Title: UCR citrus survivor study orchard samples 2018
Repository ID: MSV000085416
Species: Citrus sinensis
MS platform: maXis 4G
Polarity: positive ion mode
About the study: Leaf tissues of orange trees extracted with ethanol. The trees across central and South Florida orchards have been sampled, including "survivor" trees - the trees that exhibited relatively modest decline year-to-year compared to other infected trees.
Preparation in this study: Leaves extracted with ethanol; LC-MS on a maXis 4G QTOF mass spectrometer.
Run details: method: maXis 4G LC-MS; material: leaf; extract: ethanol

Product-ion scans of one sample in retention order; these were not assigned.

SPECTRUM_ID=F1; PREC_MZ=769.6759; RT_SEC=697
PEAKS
[132.067] 8
[151.106] 8
[155.006] 8
[160.992] 8
[164.985] 23
[179.004] 51
[180.982] 22
[184.071] 10
[194.997] 22
[196.001] 11
[196.980] 11
[197.010] 10
[210.990] 33
[213.006] 32
[223.106] 8
[256.015] 8
[267.122] 9
[268.270] 14
[361.209] 9
[435.270] 8
[483.218] 9
[519.512] 11
[595.401] 8
[619.971] 8
[766.431] 8
[766.746] 9
[767.747] 8
[769.672] 100

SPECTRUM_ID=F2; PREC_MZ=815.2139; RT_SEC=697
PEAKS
[107.087] 15
[149.046] 27
[167.054] 23
[184.073] 100
[239.096] 53
[241.101] 14
[265.020] 20
[267.002] 22
[280.269] 16
[281.053] 41
[283.050] 20
[285.009] 13
[290.286] 13
[299.019] 16
[299.061] 36
[300.061] 29
[329.155] 12
[355.069] 75
[356.074] 58
[357.071] 19
[415.034] 20
[449.334] 12
[503.113] 23
[577.142] 20
[811.664] 14
[812.681] 13
[813.619] 14
[813.675] 46

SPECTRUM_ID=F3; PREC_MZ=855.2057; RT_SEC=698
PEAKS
[95.088] 4
[124.999] 4
[137.984] 4
[184.074] 11
[204.101] 5
[223.062] 8
[224.061] 4
[225.056] 5
[251.967] 4
[267.004] 4
[267.999] 6
[281.047] 4
[320.386] 10
[341.019] 6
[355.074] 13
[356.073] 11
[360.029] 7
[371.104] 8
[372.107] 9
[373.109] 7
[446.131] 5
[447.118] 7
[578.123] 5
[809.010] 5
[816.604] 4
[851.576] 5
[853.687] 5
[855.203] 100

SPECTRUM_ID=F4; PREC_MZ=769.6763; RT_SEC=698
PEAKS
[81.071] 6
[123.048] 7
[164.985] 15
[165.054] 7
[179.003] 21
[181.981] 12
[184.075] 27
[195.000] 21
[196.974] 17
[197.013] 21
[197.079] 7
[198.016] 9
[198.994] 11
[224.247] 7
[229.004] 12
[251.058] 10
[263.095] 7
[268.263] 7
[281.240] 7
[283.265] 7
[311.154] 6
[451.288] 7
[537.478] 6
[750.720] 7
[766.715] 7
[767.345] 8
[767.679] 7
[769.684] 100

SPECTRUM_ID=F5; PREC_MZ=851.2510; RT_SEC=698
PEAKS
[125.134] 11
[175.989] 13
[199.020] 12
[223.063] 21
[239.098] 17
[267.003] 20
[281.056] 17
[285.012] 18
[287.009] 11
[298.076] 15
[299.060] 22
[341.016] 28
[355.075] 47
[356.072] 12
[359.031] 24
[360.031] 12
[361.038] 11
[371.103] 27
[371.117] 29
[372.101] 35
[373.108] 17
[429.085] 22
[445.117] 20
[471.965] 13
[552.308] 12
[578.151] 11
[808.001] 100
[808.997] 25

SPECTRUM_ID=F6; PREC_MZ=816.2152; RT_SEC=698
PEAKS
[135.118] 11
[139.078] 11
[147.065] 13
[184.073] 97
[207.032] 15
[221.085] 14
[225.044] 30
[228.106] 11
[239.098] 31
[255.124] 15
[265.273] 12
[279.234] 11
[281.053] 17
[285.011] 15
[287.007] 15
[299.062] 47
[301.068] 11
[324.987] 13
[355.073] 100
[356.073] 22
[359.044] 14
[429.273] 11
[430.094] 12
[431.086] 11
[491.037] 12
[503.121] 19
[812.739] 21
[813.619] 26

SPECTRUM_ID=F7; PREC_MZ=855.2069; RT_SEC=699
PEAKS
[138.062] 5
[186.082] 5
[223.060] 4
[223.946] 3
[224.061] 3
[241.091] 4
[287.006] 7
[299.069] 4
[301.063] 4
[317.938] 3
[341.023] 4
[355.068] 6
[356.076] 8
[357.073] 4
[371.102] 16
[373.100] 11
[430.089] 4
[446.124] 4
[447.115] 4
[506.114] 4
[512.183] 3
[523.418] 3
[670.643] 3
[809.013] 7
[850.966] 4
[853.169] 4
[853.666] 5
[855.208] 100

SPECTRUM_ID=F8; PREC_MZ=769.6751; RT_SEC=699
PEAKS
[123.116] 13
[164.985] 19
[167.981] 10
[179.008] 23
[180.003] 17
[180.980] 15
[181.002] 11
[184.075] 32
[194.996] 20
[195.995] 14
[196.973] 28
[197.907] 13
[198.990] 12
[209.009] 12
[210.992] 19
[213.012] 24
[223.029] 11
[228.999] 19
[236.229] 10
[237.103] 14
[251.096] 13
[263.095] 11
[279.289] 10
[361.278] 17
[363.291] 9
[766.519] 11
[767.735] 11
[769.677] 100

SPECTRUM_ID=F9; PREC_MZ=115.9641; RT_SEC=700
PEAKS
[88.075] 6
[92.949] 19
[93.951] 6
[115.965] 100

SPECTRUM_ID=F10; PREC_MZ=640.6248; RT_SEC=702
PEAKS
[111.120] 12
[155.012] 14
[203.112] 14
[204.096] 15
[209.076] 15
[221.115] 12
[221.986] 12
[223.220] 12
[226.256] 12
[241.258] 13
[242.202] 14
[264.257] 15
[272.254] 12
[272.977] 13
[287.263] 12
[296.335] 12
[298.319] 23
[300.290] 35
[324.361] 13
[354.385] 14
[368.385] 12
[556.485] 14
[578.200] 19
[595.901] 13
[600.554] 13
[637.645] 17
[638.647] 67
[640.625] 100

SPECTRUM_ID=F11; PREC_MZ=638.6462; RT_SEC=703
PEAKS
[86.073] 19
[109.103] 17
[123.112] 14
[187.062] 14
[195.059] 16
[232.934] 15
[236.243] 14
[250.250] 59
[254.154] 15
[256.254] 16
[264.271] 19
[267.299] 16
[268.264] 45
[269.138] 14
[280.309] 19
[283.282] 19
[310.915] 16
[328.315] 14
[340.356] 15
[364.394] 17
[375.135] 17
[395.413] 14
[397.180] 16
[634.770] 15
[635.366] 20
[636.428] 22
[636.661] 17
[638.641] 100

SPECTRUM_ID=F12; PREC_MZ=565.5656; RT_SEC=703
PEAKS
[100.114] 11
[137.064] 12
[165.053] 15
[180.106] 14
[193.201] 13
[195.099] 11
[205.872] 12
[211.098] 13
[222.989] 11
[223.095] 11
[282.283] 83
[283.260] 12
[283.286] 12
[297.133] 12
[299.306] 39
[300.256] 12
[309.313] 16
[310.310] 100
[326.897] 14
[343.778] 14
[384.749] 12
[391.218] 11
[462.438] 13
[483.181] 12
[484.287] 14
[563.282] 14
[563.506] 24
[565.567] 81

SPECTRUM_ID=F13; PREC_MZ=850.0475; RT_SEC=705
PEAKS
[184.073] 7
[185.067] 7
[209.078] 7
[236.956] 10
[244.926] 9
[252.266] 9
[277.131] 9
[285.005] 11
[289.078] 7
[305.719] 7
[319.206] 7
[347.187] 8
[355.079] 9
[359.938] 8
[371.099] 10
[372.127] 7
[411.141] 7
[431.969] 10
[432.958] 7
[525.476] 9
[579.486] 7
[695.984] 8
[808.000] 100
[809.011] 15
[846.455] 11
[846.699] 10
[847.754] 7
[850.043] 11

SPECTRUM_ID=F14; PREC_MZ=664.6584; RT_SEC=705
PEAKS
[82.064] 63
[95.087] 32
[97.063] 28
[109.101] 26
[123.044] 33
[140.043] 29
[149.076] 31
[164.985] 34
[250.261] 31
[264.271] 60
[278.291] 40
[280.267] 29
[282.275] 55
[298.275] 70
[311.298] 56
[323.172] 36
[349.171] 28
[351.191] 26
[381.190] 30
[415.233] 35
[495.300] 41
[497.153] 28
[507.421] 59
[646.646] 44
[647.663] 28
[648.664] 37
[662.454] 26
[664.665] 100

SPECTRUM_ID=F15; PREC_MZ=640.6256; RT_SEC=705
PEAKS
[95.084] 19
[122.111] 17
[123.042] 24
[123.115] 28
[137.001] 21
[153.051] 21
[177.162] 20
[225.107] 23
[250.259] 27
[254.260] 17
[264.272] 20
[268.266] 34
[281.234] 19
[282.278] 31
[288.993] 19
[300.294] 28
[310.307] 22
[362.768] 19
[382.406] 19
[391.258] 27
[408.325] 22
[513.455] 17
[546.475] 22
[619.620] 35
[620.632] 29
[638.643] 100
[639.020] 23
[640.630] 63

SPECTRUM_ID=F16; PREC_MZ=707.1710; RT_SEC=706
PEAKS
[123.080] 3
[163.846] 3
[213.975] 3
[224.069] 3
[225.044] 3
[264.264] 6
[265.015] 3
[278.289] 3
[280.247] 3
[287.003] 4
[308.300] 3
[310.309] 6
[372.107] 4
[374.110] 3
[411.397] 3
[447.119] 5
[448.122] 4
[479.357] 3
[622.026] 3
[665.056] 4
[686.654] 4
[690.670] 3
[691.428] 3
[703.556] 3
[704.508] 4
[704.648] 3
[704.713] 4
[707.168] 100

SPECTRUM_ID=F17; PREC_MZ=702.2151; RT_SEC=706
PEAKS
[139.180] 32
[149.042] 22
[207.035] 21
[223.069] 55
[224.065] 25
[225.044] 58
[268.001] 21
[281.054] 46
[283.031] 17
[299.060] 69
[311.295] 29
[341.017] 16
[355.071] 100
[356.073] 21
[357.076] 18
[361.019] 22
[367.181] 22
[371.106] 83
[372.106] 60
[373.095] 25
[429.087] 23
[430.089] 24
[445.120] 62
[446.126] 30
[519.140] 17
[698.675] 23
[699.546] 19
[700.552] 16

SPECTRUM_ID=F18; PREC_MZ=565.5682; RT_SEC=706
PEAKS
[107.049] 16
[109.099] 15
[177.088] 17
[204.071] 17
[206.069] 17
[235.088] 13
[240.017] 12
[252.864] 12
[255.117] 16
[264.266] 16
[267.259] 16
[281.294] 14
[282.277] 97
[283.258] 15
[284.292] 14
[299.303] 19
[308.293] 13
[310.308] 100
[312.317] 15
[339.138] 14
[339.217] 13
[427.220] 12
[448.816] 18
[449.386] 15
[551.370] 13
[563.392] 18
[563.460] 35
[565.571] 56

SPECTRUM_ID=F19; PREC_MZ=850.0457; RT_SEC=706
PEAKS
[139.075] 6
[179.069] 6
[184.073] 29
[221.121] 6
[227.926] 9
[229.069] 6
[269.956] 6
[293.042] 6
[298.090] 6
[304.936] 7
[313.156] 6
[355.062] 9
[359.054] 6
[397.177] 6
[431.953] 6
[504.532] 7
[526.113] 6
[567.520] 8
[574.521] 6
[675.984] 19
[676.027] 8
[696.022] 6
[710.159] 6
[808.007] 100
[809.003] 34
[846.766] 6
[847.777] 10
[850.039] 11

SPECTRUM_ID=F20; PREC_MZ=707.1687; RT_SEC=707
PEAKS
[207.030] 2
[223.067] 4
[224.062] 1
[225.045] 4
[266.999] 1
[281.049] 2
[282.050] 2
[286.015] 1
[287.006] 1
[297.077] 2
[300.052] 2
[301.058] 2
[355.069] 4
[356.078] 2
[357.061] 2
[358.068] 2
[360.027] 1
[361.023] 2
[371.101] 3
[372.104] 3
[373.098] 5
[374.097] 2
[429.091] 2
[430.084] 2
[431.083] 1
[447.127] 3
[705.502] 2
[707.167] 100

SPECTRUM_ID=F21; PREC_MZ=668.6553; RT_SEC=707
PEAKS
[147.067] 13
[149.048] 10
[168.058] 9
[221.085] 12
[225.044] 12
[239.094] 39
[264.274] 14
[270.287] 11
[280.264] 9
[282.280] 17
[300.288] 9
[311.296] 26
[312.298] 9
[327.149] 8
[341.020] 9
[342.017] 9
[355.072] 25
[359.029] 31
[361.023] 9
[429.091] 59
[430.091] 23
[431.083] 22
[432.088] 10
[507.417] 32
[508.412] 16
[665.657] 13
[666.661] 36
[668.659] 100

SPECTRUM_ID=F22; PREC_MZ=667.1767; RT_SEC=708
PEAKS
[129.020] 26
[149.047] 25
[239.100] 30
[264.268] 37
[265.034] 20
[268.265] 22
[278.283] 32
[280.258] 24
[282.278] 42
[284.302] 29
[301.302] 32
[311.299] 61
[339.223] 58
[355.073] 66
[355.103] 22
[356.071] 32
[359.028] 88
[419.010] 25
[429.088] 100
[430.085] 62
[431.088] 57
[432.087] 27
[445.125] 29
[507.417] 51
[508.413] 29
[632.635] 21
[664.482] 23
[664.661] 47

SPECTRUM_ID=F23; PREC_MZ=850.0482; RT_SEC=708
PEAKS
[151.150] 13
[184.072] 35
[223.060] 14
[228.934] 8
[245.937] 22
[255.950] 9
[266.955] 10
[297.922] 8
[317.932] 10
[324.253] 9
[355.059] 9
[415.245] 9
[460.962] 11
[471.046] 9
[548.478] 16
[548.537] 9
[578.581] 14
[612.796] 9
[648.689] 11
[673.292] 9
[708.164] 14
[709.190] 12
[808.002] 100
[809.004] 32
[812.902] 9
[835.698] 9
[846.733] 15
[850.058] 18

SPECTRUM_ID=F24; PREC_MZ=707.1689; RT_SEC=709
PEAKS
[99.036] 2
[184.077] 3
[193.002] 3
[209.074] 3
[225.045] 4
[225.067] 3
[264.880] 2
[267.001] 3
[282.051] 3
[282.278] 3
[284.998] 2
[287.005] 3
[297.087] 4
[300.064] 3
[355.160] 2
[356.065] 3
[371.113] 3
[372.101] 6
[373.099] 5
[374.099] 3
[384.158] 2
[389.316] 3
[401.843] 3
[439.319] 3
[447.115] 3
[579.978] 3
[703.364] 2
[707.170] 100

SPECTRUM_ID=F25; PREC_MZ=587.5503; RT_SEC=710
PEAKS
[83.085] 16
[111.071] 12
[123.038] 13
[124.085] 11
[126.126] 11
[138.069] 17
[165.051] 14
[170.076] 11
[173.134] 10
[179.070] 10
[181.084] 30
[197.080] 13
[223.091] 11
[244.988] 9
[265.103] 18
[293.174] 10
[296.903] 11
[297.088] 10
[307.115] 12
[321.217] 10
[326.890] 11
[383.058] 12
[447.268] 11
[463.292] 11
[585.305] 17
[585.483] 19
[585.578] 12
[587.544] 100

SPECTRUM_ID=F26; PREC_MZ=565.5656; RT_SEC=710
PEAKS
[158.970] 10
[159.116] 11
[165.125] 8
[168.068] 8
[181.086] 9
[195.102] 12
[208.916] 9
[213.042] 9
[265.111] 10
[281.297] 20
[282.280] 33
[283.124] 11
[283.277] 30
[284.298] 18
[299.313] 9
[309.323] 20
[310.311] 100
[311.291] 21
[311.313] 15
[323.179] 9
[327.356] 10
[328.347] 18
[334.203] 8
[351.142] 8
[545.088] 8
[562.452] 10
[563.348] 11
[565.570] 67

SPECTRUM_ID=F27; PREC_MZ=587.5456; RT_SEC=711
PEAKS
[109.101] 9
[136.045] 9
[137.095] 8
[138.101] 9
[141.048] 8
[141.130] 8
[146.966] 10
[148.973] 7
[161.095] 10
[181.080] 9
[277.146] 8
[291.134] 8
[310.310] 8
[315.157] 10
[363.282] 8
[371.180] 9
[375.764] 9
[381.295] 8
[441.236] 9
[511.295] 8
[516.298] 9
[550.392] 9
[571.160] 11
[572.377] 8
[575.793] 9
[585.273] 11
[585.447] 11
[587.549] 100

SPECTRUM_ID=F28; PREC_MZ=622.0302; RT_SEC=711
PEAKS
[90.091] 8
[123.079] 14
[125.978] 10
[191.957] 9
[213.020] 7
[215.987] 7
[227.925] 15
[229.909] 9
[236.235] 15
[239.237] 7
[243.943] 10
[245.930] 9
[247.931] 7
[254.247] 16
[283.286] 14
[288.927] 7
[289.940] 11
[294.316] 8
[351.953] 9
[368.394] 17
[455.988] 8
[540.001] 18
[559.022] 8
[603.538] 10
[606.619] 10
[619.286] 8
[619.431] 9
[622.035] 100

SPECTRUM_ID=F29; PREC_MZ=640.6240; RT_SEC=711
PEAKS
[81.068] 22
[125.131] 19
[137.006] 19
[177.162] 15
[194.108] 18
[195.105] 15
[237.222] 18
[238.153] 15
[255.118] 15
[265.288] 18
[269.275] 17
[272.258] 36
[281.919] 16
[282.276] 24
[284.308] 16
[293.294] 15
[295.347] 19
[338.375] 16
[364.196] 18
[378.406] 17
[382.145] 15
[385.172] 16
[443.190] 15
[540.876] 16
[637.444] 16
[638.613] 41
[638.652] 100
[640.627] 69

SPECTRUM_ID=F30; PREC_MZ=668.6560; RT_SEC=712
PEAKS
[113.057] 16
[179.013] 11
[238.138] 10
[254.250] 14
[255.133] 9
[269.096] 10
[280.263] 19
[281.267] 9
[282.277] 22
[286.287] 9
[298.268] 14
[300.103] 9
[300.288] 41
[311.291] 13
[312.297] 15
[316.286] 12
[339.230] 25
[355.085] 12
[359.028] 13
[360.025] 10
[507.417] 42
[508.412] 24
[564.482] 11
[567.379] 11
[653.581] 9
[665.489] 10
[666.673] 40
[668.658] 100

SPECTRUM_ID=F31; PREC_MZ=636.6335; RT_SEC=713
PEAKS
[83.087] 24
[101.070] 28
[123.080] 21
[165.091] 23
[175.040] 21
[178.900] 22
[184.987] 22
[207.115] 22
[236.238] 64
[240.277] 31
[250.253] 100
[264.268] 49
[267.130] 25
[270.854] 26
[272.259] 34
[310.322] 25
[364.401] 32
[365.398] 22
[374.171] 24
[499.855] 23
[514.081] 25
[618.618] 39
[621.602] 41
[621.666] 30
[633.152] 78
[633.341] 23
[634.146] 27
[636.626] 58

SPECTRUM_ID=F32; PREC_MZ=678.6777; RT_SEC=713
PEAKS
[122.036] 44
[153.135] 30
[191.179] 37
[256.267] 37
[262.255] 73
[264.270] 69
[267.127] 36
[278.287] 53
[280.263] 100
[282.283] 86
[283.291] 31
[284.303] 36
[286.268] 39
[294.317] 50
[296.295] 44
[300.284] 47
[314.311] 40
[376.394] 48
[383.203] 32
[404.016] 40
[423.443] 31
[433.302] 34
[601.981] 31
[660.682] 35
[664.653] 60
[675.416] 42
[676.527] 49
[676.695] 31

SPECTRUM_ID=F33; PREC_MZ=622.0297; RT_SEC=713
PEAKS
[113.130] 3
[153.051] 5
[167.937] 3
[190.904] 3
[225.929] 3
[229.921] 5
[236.246] 5
[250.844] 3
[254.233] 5
[254.925] 6
[264.268] 3
[266.289] 3
[274.931] 4
[282.278] 8
[283.290] 3
[319.761] 4
[325.141] 4
[350.381] 3
[368.389] 3
[393.975] 4
[415.991] 3
[436.820] 3
[540.008] 4
[604.595] 4
[606.613] 4
[614.027] 4
[619.606] 4
[622.028] 100

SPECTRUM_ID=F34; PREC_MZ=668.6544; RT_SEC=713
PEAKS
[139.113] 10
[223.095] 10
[239.104] 12
[251.260] 10
[252.238] 11
[254.254] 10
[262.275] 12
[265.250] 17
[280.264] 22
[282.274] 23
[284.292] 18
[298.273] 12
[300.291] 16
[308.270] 9
[311.298] 15
[317.098] 9
[338.380] 10
[339.134] 12
[339.227] 41
[340.230] 18
[357.065] 10
[370.348] 11
[382.417] 13
[507.417] 28
[508.409] 23
[652.507] 11
[666.646] 79
[668.659] 100

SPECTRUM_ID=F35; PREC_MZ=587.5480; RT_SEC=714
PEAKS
[101.071] 7
[135.899] 8
[163.074] 9
[219.107] 11
[222.980] 6
[239.128] 6
[249.108] 7
[267.126] 5
[275.957] 5
[331.162] 6
[351.179] 6
[357.156] 7
[368.393] 6
[391.204] 6
[406.309] 6
[413.031] 8
[431.249] 6
[488.099] 5
[503.092] 5
[521.767] 5
[528.483] 5
[530.456] 5
[578.488] 9
[583.329] 8
[584.395] 7
[584.559] 6
[585.315] 7
[587.543] 100

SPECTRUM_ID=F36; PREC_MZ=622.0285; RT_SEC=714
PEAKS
[95.085] 4
[137.059] 4
[153.059] 4
[205.056] 5
[228.910] 5
[229.033] 4
[243.940] 4
[246.930] 5
[251.081] 4
[264.274] 12
[282.280] 4
[287.946] 6
[289.944] 4
[289.992] 4
[292.321] 4
[307.155] 5
[319.065] 4
[351.964] 4
[368.382] 6
[373.973] 4
[411.983] 3
[416.969] 4
[558.016] 7
[559.357] 4
[604.612] 4
[606.640] 8
[620.367] 5
[622.029] 100

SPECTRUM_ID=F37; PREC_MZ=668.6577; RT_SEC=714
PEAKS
[124.086] 7
[152.146] 6
[165.082] 7
[191.056] 7
[209.081] 10
[234.101] 6
[250.261] 9
[264.276] 16
[265.253] 11
[270.285] 6
[280.263] 8
[282.282] 23
[286.276] 8
[296.303] 8
[311.290] 7
[323.970] 6
[339.234] 8
[340.229] 12
[366.378] 11
[383.212] 8
[429.092] 10
[447.283] 7
[507.420] 8
[508.429] 11
[665.668] 10
[666.575] 7
[666.667] 22
[668.654] 100

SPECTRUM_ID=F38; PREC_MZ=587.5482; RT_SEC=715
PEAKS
[97.066] 9
[114.952] 9
[123.081] 11
[131.008] 10
[140.147] 11
[141.131] 13
[179.105] 10
[225.184] 12
[235.925] 9
[237.111] 9
[269.118] 10
[294.283] 10
[297.091] 9
[299.112] 10
[323.166] 13
[337.192] 8
[349.061] 9
[405.699] 10
[447.221] 10
[489.425] 9
[515.447] 10
[556.976] 10
[570.429] 10
[571.368] 9
[573.294] 10
[585.289] 10
[585.563] 10
[587.546] 100

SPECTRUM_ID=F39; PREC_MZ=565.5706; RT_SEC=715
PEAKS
[83.087] 20
[101.061] 25
[123.115] 16
[146.920] 20
[163.073] 26
[197.086] 17
[239.210] 19
[239.952] 20
[244.976] 15
[249.182] 15
[278.108] 15
[279.171] 16
[282.278] 90
[283.281] 56
[284.279] 18
[302.311] 16
[309.134] 20
[310.313] 48
[311.307] 35
[321.210] 15
[327.359] 21
[328.343] 17
[343.182] 16
[351.187] 24
[372.948] 20
[563.451] 16
[563.490] 21
[565.567] 100

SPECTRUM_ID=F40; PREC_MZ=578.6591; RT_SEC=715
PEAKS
[89.060] 13
[158.963] 10
[161.018] 11
[191.178] 13
[209.073] 10
[225.220] 10
[243.005] 12
[251.227] 13
[252.122] 10
[268.309] 12
[286.311] 12
[295.925] 10
[296.252] 14
[298.346] 11
[309.227] 13
[320.197] 10
[339.300] 10
[347.298] 10
[361.238] 10
[532.292] 11
[545.482] 11
[575.378] 13
[575.495] 20
[576.115] 10
[576.303] 10
[576.434] 21
[576.537] 14
[578.663] 100

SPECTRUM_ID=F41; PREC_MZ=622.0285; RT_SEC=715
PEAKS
[109.099] 6
[121.062] 4
[125.991] 7
[209.080] 4
[244.932] 4
[247.932] 7
[248.916] 6
[254.250] 5
[256.264] 8
[268.262] 6
[275.164] 4
[282.280] 5
[289.939] 7
[311.294] 5
[350.374] 10
[368.388] 6
[413.977] 5
[475.997] 7
[488.364] 5
[540.005] 24
[558.011] 7
[577.535] 4
[603.517] 4
[604.617] 6
[606.633] 4
[607.615] 6
[619.493] 6
[622.029] 100

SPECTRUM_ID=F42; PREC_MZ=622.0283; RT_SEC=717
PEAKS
[83.082] 5
[101.062] 7
[109.100] 6
[123.118] 4
[137.058] 8
[153.051] 4
[163.080] 3
[209.078] 4
[235.125] 3
[236.206] 4
[236.235] 6
[255.055] 3
[256.262] 3
[266.288] 3
[282.279] 10
[323.147] 6
[350.384] 4
[368.389] 4
[378.419] 4
[382.403] 3
[449.203] 4
[540.005] 3
[541.008] 3
[604.609] 3
[606.608] 6
[619.436] 4
[620.478] 4
[622.032] 100

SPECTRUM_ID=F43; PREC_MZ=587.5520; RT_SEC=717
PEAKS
[81.068] 9
[83.085] 10
[107.963] 11
[111.039] 11
[123.043] 8
[139.990] 9
[149.057] 10
[160.003] 10
[173.081] 10
[175.030] 9
[190.904] 9
[244.197] 11
[250.115] 10
[251.122] 9
[252.784] 9
[311.139] 9
[347.789] 9
[385.284] 10
[523.238] 10
[529.454] 15
[532.494] 13
[536.055] 9
[544.978] 9
[546.143] 10
[585.244] 9
[585.285] 12
[585.336] 9
[587.552] 100

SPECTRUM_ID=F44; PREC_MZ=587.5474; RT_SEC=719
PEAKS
[85.103] 8
[125.023] 5
[138.128] 6
[142.092] 6
[163.118] 6
[181.079] 15
[194.083] 6
[195.096] 5
[198.019] 5
[206.991] 6
[220.775] 7
[289.231] 5
[302.254] 5
[315.146] 5
[327.135] 10
[351.215] 6
[359.091] 5
[360.916] 8
[443.133] 6
[443.230] 5
[529.502] 6
[531.476] 7
[565.329] 6
[569.080] 7
[575.486] 5
[576.224] 5
[585.536] 5
[587.548] 100

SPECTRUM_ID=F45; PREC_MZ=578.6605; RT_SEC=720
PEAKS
[121.105] 10
[139.078] 6
[161.086] 9
[169.085] 8
[175.035] 8
[210.094] 7
[216.987] 7
[227.147] 7
[233.148] 7
[237.115] 6
[297.138] 6
[305.201] 9
[311.255] 6
[327.388] 11
[333.160] 8
[337.148] 10
[375.216] 11
[418.386] 7
[483.332] 7
[495.184] 8
[505.303] 7
[513.725] 7
[517.226] 7
[517.375] 6
[519.284] 8
[575.417] 6
[576.524] 15
[578.656] 100

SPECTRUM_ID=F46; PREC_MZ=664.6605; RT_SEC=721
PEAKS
[123.038] 23
[124.045] 23
[211.079] 23
[225.060] 27
[236.233] 27
[237.245] 23
[254.252] 30
[262.259] 53
[264.266] 100
[270.279] 24
[278.287] 27
[280.265] 28
[282.278] 40
[283.286] 52
[291.117] 25
[296.299] 49
[298.277] 45
[300.294] 59
[310.310] 25
[311.295] 49
[327.082] 23
[335.267] 24
[369.351] 28
[646.646] 79
[648.664] 36
[662.563] 36
[662.629] 42
[664.670] 83

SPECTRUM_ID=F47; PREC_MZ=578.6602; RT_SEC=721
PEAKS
[80.954] 8
[113.062] 6
[121.064] 9
[135.118] 6
[179.102] 6
[183.060] 6
[227.200] 9
[238.222] 8
[265.059] 6
[265.092] 6
[293.139] 7
[296.236] 6
[297.296] 8
[326.376] 21
[339.051] 6
[359.218] 8
[368.176] 7
[374.883] 7
[394.399] 6
[461.301] 8
[528.368] 7
[539.133] 6
[543.374] 6
[575.286] 11
[575.332] 6
[575.515] 9
[576.327] 10
[578.661] 100

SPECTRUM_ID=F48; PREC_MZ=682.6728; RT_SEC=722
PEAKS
[137.060] 9
[210.971] 12
[238.255] 10
[250.249] 14
[264.265] 10
[265.251] 22
[268.259] 20
[277.106] 12
[280.265] 24
[282.286] 24
[294.320] 18
[298.271] 12
[300.291] 21
[301.303] 9
[312.332] 24
[313.314] 12
[320.334] 11
[368.384] 9
[513.260] 10
[597.949] 14
[663.670] 10
[678.677] 12
[679.513] 11
[679.620] 12
[679.677] 16
[680.135] 9
[680.681] 61
[682.667] 100

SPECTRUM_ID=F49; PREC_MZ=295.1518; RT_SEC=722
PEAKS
[84.942] 11
[97.063] 14
[107.083] 18
[123.038] 12
[180.943] 8
[191.066] 16
[195.094] 9
[208.132] 14
[233.120] 13
[235.139] 16
[237.106] 41
[253.106] 14
[277.888] 18
[293.137] 20
[293.177] 13
[295.155] 100

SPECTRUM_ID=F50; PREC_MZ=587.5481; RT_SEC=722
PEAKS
[123.037] 9
[123.117] 8
[137.061] 8
[139.074] 10
[184.891] 8
[197.074] 11
[203.032] 9
[208.109] 9
[217.184] 8
[232.211] 8
[260.088] 8
[267.131] 8
[281.096] 9
[293.179] 9
[327.167] 9
[337.984] 9
[457.365] 10
[493.391] 9
[515.439] 11
[549.466] 8
[551.449] 8
[565.977] 8
[569.450] 9
[585.302] 14
[585.442] 11
[585.469] 12
[585.521] 12
[587.553] 100

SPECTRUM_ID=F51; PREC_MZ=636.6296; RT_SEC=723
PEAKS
[81.066] 25
[95.084] 28
[121.029] 24
[151.072] 28
[153.089] 25
[199.170] 31
[231.200] 33
[236.235] 70
[237.119] 34
[254.251] 25
[256.268] 32
[266.281] 32
[268.200] 24
[270.282] 47
[283.265] 30
[288.290] 32
[311.319] 35
[320.935] 24
[353.165] 29
[355.387] 32
[363.370] 25
[364.399] 31
[485.885] 25
[618.630] 30
[619.523] 24
[621.621] 39
[633.573] 35
[636.635] 100
